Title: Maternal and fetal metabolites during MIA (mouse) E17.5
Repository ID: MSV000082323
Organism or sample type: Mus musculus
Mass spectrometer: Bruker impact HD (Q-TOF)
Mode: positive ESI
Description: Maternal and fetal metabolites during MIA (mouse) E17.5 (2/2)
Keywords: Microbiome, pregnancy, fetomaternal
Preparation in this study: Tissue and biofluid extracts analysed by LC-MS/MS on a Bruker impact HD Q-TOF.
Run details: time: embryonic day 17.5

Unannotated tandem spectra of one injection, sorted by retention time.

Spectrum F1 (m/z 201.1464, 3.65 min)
Product m/z	Abund
86.0954	100
98.0585	3
98.9744	16
112.0862	19
116.9849	5
122.1028	4
132.1011	42
133.0996	2
138.1259	5
157.1062	17
158.0098	5
158.1076	4
158.9948	7
174.1340	6
175.1334	3
177.0060	7
178.1414	4
183.1460	10
195.0155	7
201.1447	4

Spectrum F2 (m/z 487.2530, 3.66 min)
Product m/z	Abund
84.0419	9
102.0543	6
110.0657	5
115.0842	5
120.0783	5
129.1003	13
136.0722	9
155.0792	6
157.0974	4
169.1320	5
171.1110	7
174.0565	12
197.1293	4
199.1119	6
201.1191	6
223.0788	4
226.1178	5
227.1042	11
230.1533	5
240.1357	7
258.1463	5
285.1551	4
303.1029	7
351.6549	4
374.1365	7
390.1495	5
404.2502	5
409.2192	4
441.7594	5
442.2473	5
484.2473	5
484.2901	7
484.7619	9
485.2126	5
485.2848	5
487.2560	100

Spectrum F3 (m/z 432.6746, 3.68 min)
Product m/z	Abund
84.0451	20
84.0788	12
86.0955	34
102.0504	11
110.0698	11
120.0777	15
121.0830	13
129.0971	11
136.0675	16
141.0975	11
143.0815	15
147.0767	16
159.0847	24
185.1036	11
191.0841	28
201.0873	14
203.1385	12
216.1323	14
219.0699	11
228.1109	11
243.1260	14
255.1510	13
298.0690	11
300.1624	16
313.1193	13
325.1674	14
376.2014	13
381.2110	11
388.6664	12
397.1514	30
426.2133	12
426.7388	13
430.2768	10
430.7194	13
431.1515	13
432.6744	100

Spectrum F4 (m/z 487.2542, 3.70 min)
Product m/z	Abund
98.0586	10
101.0737	14
102.0521	15
104.0510	10
120.0772	19
129.1000	25
132.1021	9
143.1178	13
146.0625	29
148.0582	11
156.0746	14
157.0607	11
157.1055	11
169.1306	10
173.1264	19
174.0977	9
187.1063	11
195.1114	10
211.1443	14
229.1547	11
232.0960	11
240.1337	14
258.1121	12
275.2067	14
284.1544	12
303.0984	18
355.1961	21
372.2198	11
430.2304	19
437.2514	10
461.2495	14
484.2773	16
484.5545	14
484.7749	26
485.2508	15
487.2551	100

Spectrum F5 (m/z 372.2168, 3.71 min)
Product m/z	Abund
84.0797	13
86.0942	18
102.0519	5
110.0677	6
120.0830	15
129.1009	25
130.0478	6
131.0808	5
132.1001	6
143.1195	5
159.0715	12
160.0746	5
173.1281	100
174.1310	18
183.1481	5
185.1272	7
186.1211	16
201.0913	7
201.1241	29
202.1186	8
229.1532	25
230.1534	6
237.1375	6
272.1451	5
272.1646	5
297.1556	11
307.1721	8
315.1691	8
328.7015	12
330.1642	8
349.8824	6
357.2561	6
364.1787	5
369.9596	6
370.1348	7
372.2173	65

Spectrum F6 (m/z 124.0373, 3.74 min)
Product m/z	Abund
113.9622	15
124.0369	100

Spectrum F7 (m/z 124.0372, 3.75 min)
Product m/z	Abund
78.0313	3
80.0038	3
80.0429	3
80.0742	2
106.0300	4
113.9612	12
124.0371	100

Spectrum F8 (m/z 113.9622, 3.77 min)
Product m/z	Abund
89.9998	7
100.9469	14
113.9640	100

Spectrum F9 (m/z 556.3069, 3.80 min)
Product m/z	Abund
86.0957	18
110.0680	4
129.1012	11
136.0741	6
162.1021	4
181.0968	4
187.1103	6
199.1069	9
214.1127	12
230.1112	100
231.1153	18
235.1085	6
244.1312	6
299.2094	8
312.1858	4
314.1628	5
343.1913	6
404.8992	4
421.5181	4
424.2510	4
440.2516	5
491.2709	5
493.2887	6
495.8518	4
500.7136	4
510.6144	4
547.7855	4
552.5563	5
552.7584	4
553.2962	6
553.7560	5
553.9545	6
554.2057	5
554.2847	9
554.3333	7
556.3083	78

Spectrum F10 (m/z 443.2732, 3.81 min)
Product m/z	Abund
85.0860	29
86.0942	68
129.1007	100
136.0704	22
143.1138	22
171.1127	87
173.1297	38
183.1091	18
197.1281	18
201.1234	74
226.1536	25
227.1428	27
228.1340	19
229.1594	23
242.1442	24
247.1090	58
252.1437	21
292.7921	21
315.1386	21
341.2153	21
353.2181	27
367.8958	20
383.1996	20
391.7131	26
396.1924	22
404.8754	18
421.8874	19
423.1203	21
424.1352	32
434.2651	19
435.2331	36
436.7275	29
439.2621	20
441.2201	30
441.4683	27
443.2683	58

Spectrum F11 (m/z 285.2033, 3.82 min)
Product m/z	Abund
86.0943	46
101.1038	12
110.0714	15
114.9596	10
116.0688	13
129.1050	10
147.1124	33
156.0696	9
158.0069	7
165.0935	7
185.1644	62
186.0218	8
199.1794	14
213.1571	42
214.1622	21
218.0744	7
222.0986	9
230.1617	8
244.1635	78
245.1686	16
260.1926	8
262.0946	8
265.8110	67
267.2101	7
270.1146	7
271.7634	8
274.0775	7
275.0507	11
275.1100	8
283.2658	7
285.2041	100

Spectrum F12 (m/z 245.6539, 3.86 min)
Product m/z	Abund
84.0784	9
84.9591	5
85.0843	4
86.0578	6
86.0861	4
86.1003	6
103.0499	9
110.9745	6
114.0539	4
116.9860	4
120.0791	100
121.0822	14
124.0843	5
129.1003	16
131.0042	6
132.0999	18
134.9926	3
141.0103	4
158.0118	4
158.9935	4
162.1049	6
172.9729	6
173.1172	6
177.0035	5
183.0489	4
184.9816	4
185.0377	5
187.0870	5
195.0977	4
200.1719	5
202.0124	4
214.1191	3
226.0618	4
226.1569	3
227.1454	4
244.0858	4

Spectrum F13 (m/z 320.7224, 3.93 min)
Product m/z	Abund
84.0802	4
86.0948	12
129.0996	6
130.0865	5
143.1166	100
144.1195	8
147.1113	13
171.1108	60
172.1143	6
185.1634	4
199.1778	3
213.1577	2
226.1535	8
227.1759	2
244.1644	71
245.1675	9
284.1931	5
285.2044	9
285.7050	3
320.7230	26

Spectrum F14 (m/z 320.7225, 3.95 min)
Product m/z	Abund
84.0789	3
86.0949	10
129.1001	4
143.1160	100
144.1199	6
147.1115	9
171.1112	55
172.1135	6
185.1627	3
199.1774	5
213.1561	3
226.1512	7
236.1694	2
244.1639	65
245.1678	9
284.1947	7
285.2033	9
285.7034	3
320.7226	29

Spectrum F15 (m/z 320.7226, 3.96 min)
Product m/z	Abund
84.0796	3
86.0937	7
101.1044	2
116.0680	2
126.0568	3
129.1006	4
130.0822	7
143.1166	100
144.1184	5
147.1098	4
171.1105	46
172.1146	5
185.1611	4
187.1418	2
226.1558	7
227.1704	2
244.1645	56
245.1689	6
284.1981	5
285.2072	8
285.7084	4
320.7217	25

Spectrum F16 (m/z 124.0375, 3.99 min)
Product m/z	Abund
77.0355	2
100.0326	4
103.0043	3
105.9999	5
113.9632	16
124.0379	100

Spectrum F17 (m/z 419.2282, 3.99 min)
Product m/z	Abund
86.0956	50
87.0559	11
87.1026	10
120.0785	31
127.0847	17
131.9893	9
132.1021	19
133.0636	8
157.1313	8
164.0288	10
169.1318	39
174.0998	8
195.1157	12
200.0376	10
201.1208	8
202.9908	8
221.0868	11
236.0676	9
243.1376	8
245.1329	14
272.1596	24
300.1300	9
301.1456	10
326.0972	11
333.6885	13
368.2201	10
375.1115	10
413.3990	8
417.2640	20
419.2315	100

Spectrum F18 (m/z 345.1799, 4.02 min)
Product m/z	Abund
120.0804	4
169.0877	3
184.1124	10
197.1156	3
199.1136	4
211.0898	4
211.1186	3
212.1061	14
213.1086	5
224.1008	5
225.1101	7
226.0786	4
226.1166	3
227.1245	4
239.0885	5
239.1174	22
240.1017	29
253.1306	4
254.1192	5
268.1310	37
269.1328	8
271.1450	5
272.1546	3
281.1295	7
282.1131	14
283.1163	3
299.1347	14
300.1423	7
300.8478	3
310.1463	6
311.1433	3
317.0793	3
328.1537	22
329.1513	6
343.1258	3
345.1813	100

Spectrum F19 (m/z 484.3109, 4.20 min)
Product m/z	Abund
84.0785	7
86.0931	6
129.0626	5
129.0984	5
136.0718	4
141.1030	7
155.1174	4
169.0958	11
181.0989	4
183.1490	8
185.1247	5
201.1245	9
203.1033	3
207.1240	4
211.1417	16
229.1114	4
229.1541	5
249.0946	3
254.1833	4
272.1744	3
282.1791	17
283.1856	5
371.2215	8
372.2357	4
395.2645	8
475.2422	4
475.2892	3
476.9226	4
481.2619	6
481.7702	10
481.9283	5
482.2686	4
482.5814	5
482.7061	5
482.7542	6
484.3108	100

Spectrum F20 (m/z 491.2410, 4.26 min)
Product m/z	Abund
84.0436	10
85.0253	11
86.0947	24
101.0709	10
129.1005	9
130.0845	12
136.0731	16
156.0750	11
167.0838	14
200.1389	12
211.0912	12
215.1215	14
225.0955	9
241.1014	16
256.0962	20
263.1369	10
271.1354	11
283.1052	20
284.0903	10
297.1865	9
341.6646	13
368.1126	9
383.1847	12
387.2325	13
403.2119	11
437.7412	10
460.1140	9
480.2198	11
488.2709	11
488.7498	10
488.9175	13
488.9869	14
489.1767	9
489.2554	25
489.4865	12
491.2401	100

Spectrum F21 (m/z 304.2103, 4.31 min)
Product m/z	Abund
83.0776	3
85.0274	21
86.0931	5
87.1000	4
98.0607	4
122.0588	3
125.0917	3
132.0089	4
141.1027	4
144.0629	3
144.0989	3
145.0426	3
145.0838	3
146.0006	4
157.1324	3
160.1297	3
163.0379	3
169.0757	5
174.0793	4
203.9730	3
204.1173	5
224.0088	3
226.1577	6
227.1259	4
233.1009	4
247.1131	3
253.0182	3
255.1074	4
255.1294	3
256.0988	7
257.0338	4
257.1115	7
260.0675	3
282.1130	5
295.1249	4
304.2119	100

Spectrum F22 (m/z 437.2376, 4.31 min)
Product m/z	Abund
86.0943	100
120.0790	26
129.1011	24
131.0789	26
144.0198	10
147.0727	13
173.0582	10
177.0992	11
185.0986	11
187.1388	16
188.1478	10
214.0930	10
215.0747	10
215.1373	18
223.1071	12
239.1117	14
253.1122	10
254.1626	10
264.1166	11
272.1596	65
273.1678	12
279.1683	49
284.1130	12
297.1232	10
313.7213	10
320.1655	11
326.3192	12
372.1046	9
381.8165	11
384.2713	11
421.8486	16
426.1223	11
427.4188	14
427.4491	11
435.2279	19
437.2442	46

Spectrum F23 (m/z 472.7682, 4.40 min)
Product m/z	Abund
86.0951	25
101.0688	11
129.0631	4
129.1001	7
132.1032	4
155.0802	5
169.1322	4
176.1234	4
177.1076	4
197.1247	6
215.1327	5
217.1304	6
226.1517	4
229.1557	4
231.1158	5
242.1512	8
243.1350	7
259.1690	4
299.1680	4
342.2165	4
345.1477	4
352.1977	12
352.6976	5
370.2083	9
371.2089	7
408.7407	4
411.2321	6
428.2648	22
430.2628	3
467.2465	4
470.1771	4
470.2483	3
470.2896	5
471.1003	5
471.2433	4
472.7693	100

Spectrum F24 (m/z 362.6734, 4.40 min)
Product m/z	Abund
86.0928	37
90.0515	9
93.0471	10
110.0703	15
127.0374	9
127.0858	51
132.0989	10
134.9894	8
155.0812	16
159.0890	9
169.1319	9
199.1829	8
213.1060	10
225.0921	14
228.9072	11
236.1403	13
245.0891	13
252.1085	9
255.1123	10
269.1579	8
270.0709	11
303.1127	8
310.1092	10
316.2089	9
321.2669	8
334.1591	32
334.6670	13
335.1718	14
339.1255	15
342.1479	8
360.7139	12
360.8494	12
362.6721	100

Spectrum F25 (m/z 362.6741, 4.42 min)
Product m/z	Abund
86.0948	29
87.0543	10
88.0401	11
104.0521	13
110.0672	16
127.0847	12
129.1022	10
136.0739	13
141.1390	12
143.0378	12
152.0671	11
155.0762	18
155.1644	10
160.0927	9
178.1293	10
199.1131	11
240.1024	14
267.9863	10
269.1607	16
270.1543	13
282.1856	9
299.9952	9
300.1305	15
301.0470	12
304.0711	12
315.0324	14
320.9648	9
323.0488	16
325.1431	10
329.2178	10
334.1590	33
340.0482	9
349.7905	11
353.6687	10
357.1627	10
362.6729	100

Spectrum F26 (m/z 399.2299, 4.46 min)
Product m/z	Abund
84.0423	12
86.0954	68
90.0479	11
104.1080	12
115.0500	14
115.0891	20
115.9578	17
120.0834	26
130.1017	13
132.0764	20
147.0757	58
155.0868	12
167.0808	22
178.1342	13
179.9833	11
184.1062	29
186.1208	24
200.1366	23
212.1003	100
214.1152	61
229.0919	15
229.1514	25
254.1579	11
260.1526	32
261.0869	12
270.1473	15
272.1772	12
283.1749	15
288.1983	12
297.1924	15
325.1854	32
326.1521	13
327.2028	37
362.0589	13
366.1812	13
393.2458	13

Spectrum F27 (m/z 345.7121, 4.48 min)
Product m/z	Abund
84.0408	15
84.0780	13
86.0953	17
87.0526	10
98.0924	12
122.0578	10
124.1178	11
128.1054	11
129.1010	64
130.0406	12
130.0627	10
155.0762	13
162.1091	10
173.0805	12
173.1258	100
174.1331	15
181.0969	11
201.1205	49
207.0627	12
210.1581	14
222.0678	11
226.1481	33
229.0794	15
229.1368	19
230.1541	18
231.0258	10
232.9984	11
244.1690	10
246.1702	15
247.1853	24
328.2214	11
340.8106	13
343.2323	33
344.1353	14
344.1810	10
345.7099	28

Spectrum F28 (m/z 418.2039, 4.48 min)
Product m/z	Abund
84.0438	25
86.0970	32
98.0595	14
120.0741	11
129.0968	11
136.0755	11
138.0659	12
143.1171	13
146.0629	15
166.0648	13
171.1100	21
179.0450	11
201.1317	18
227.1482	11
242.0743	13
245.1204	18
255.1070	13
257.1896	11
266.1193	19
269.1593	11
272.0987	11
284.1590	10
298.8750	10
313.1354	13
341.1994	10
342.1721	12
347.1908	11
356.6884	12
366.8360	11
387.0821	11
416.2079	11
416.2431	13
416.2850	16
416.3116	11
416.5121	12
418.2067	100

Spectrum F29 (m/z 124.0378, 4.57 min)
Product m/z	Abund
91.0251	3
113.9624	5
124.0381	100

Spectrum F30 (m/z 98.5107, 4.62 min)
Product m/z	Abund
77.9951	21
86.0078	19
87.0037	100
95.0081	19
